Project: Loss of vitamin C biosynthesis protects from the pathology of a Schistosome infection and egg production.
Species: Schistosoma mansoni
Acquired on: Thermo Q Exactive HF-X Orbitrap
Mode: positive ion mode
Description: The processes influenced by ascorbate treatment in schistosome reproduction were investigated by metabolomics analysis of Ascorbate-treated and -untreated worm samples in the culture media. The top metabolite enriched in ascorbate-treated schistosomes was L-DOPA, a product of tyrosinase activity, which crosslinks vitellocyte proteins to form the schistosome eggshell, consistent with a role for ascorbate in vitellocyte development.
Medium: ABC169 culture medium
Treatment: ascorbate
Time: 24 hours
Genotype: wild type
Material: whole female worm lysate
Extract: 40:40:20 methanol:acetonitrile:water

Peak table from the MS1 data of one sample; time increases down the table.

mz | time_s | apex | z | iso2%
259.205 | 442 | 5.8e5 | - | -
575.129 | 442 | 3.8e5 | - | -
105.113 | 442 | 3.3e5 | - | -
198.097 | 442 | 3.1e5 | - | -
70.022 | 442 | 2.3e5 | - | -
77.842 | 442 | 1.7e5 | - | -
280.082 | 443 | 6.8e5 | - | -
236.992 | 443 | 4.0e5 | - | -
361.086 | 443 | 3.6e5 | - | -
70.022 | 443 | 3.5e5 | - | -
162.076 | 443 | 2.8e5 | - | -
77.876 | 443 | 2.5e5 | - | -
296.161 | 443 | 2.4e5 | - | -
77.820 | 443 | 2.3e5 | - | -
748.279 | 443 | 2.3e5 | - | -
446.158 | 445 | 1.5e6 | - | -
131.081 | 445 | 1.4e6 | - | -
91.052 | 445 | 6.5e5 | - | -
284.106 | 445 | 6.2e5 | - | -
467.143 | 445 | 4.4e5 | - | -
280.005 | 445 | 4.1e5 | - | -
120.041 | 445 | 3.9e5 | - | -
100.075 | 445 | 2.7e5 | - | -
166.026 | 445 | 2.5e5 | - | -
295.971 | 445 | 2.4e5 | - | -
90.280 | 445 | 1.7e5 | - | -
77.809 | 445 | 1.6e5 | - | -
468.139 | 446 | 1.8e6 | - | -
484.113 | 446 | 1.7e6 | 1 | -
259.106 | 446 | 1.1e6 | - | -
203.052 | 446 | 6.4e5 | - | -
483.117 | 446 | 5.6e5 | - | -
445.162 | 446 | 4.9e5 | - | -
105.042 | 446 | 2.1e5 | - | -
407.075 | 447 | 6.3e5 | - | -
277.061 | 447 | 5.8e5 | - | -
391.101 | 447 | 4.8e5 | - | -
741.252 | 447 | 4.2e5 | - | -
230.078 | 447 | 3.6e5 | - | -
116.047 | 447 | 2.8e5 | - | -
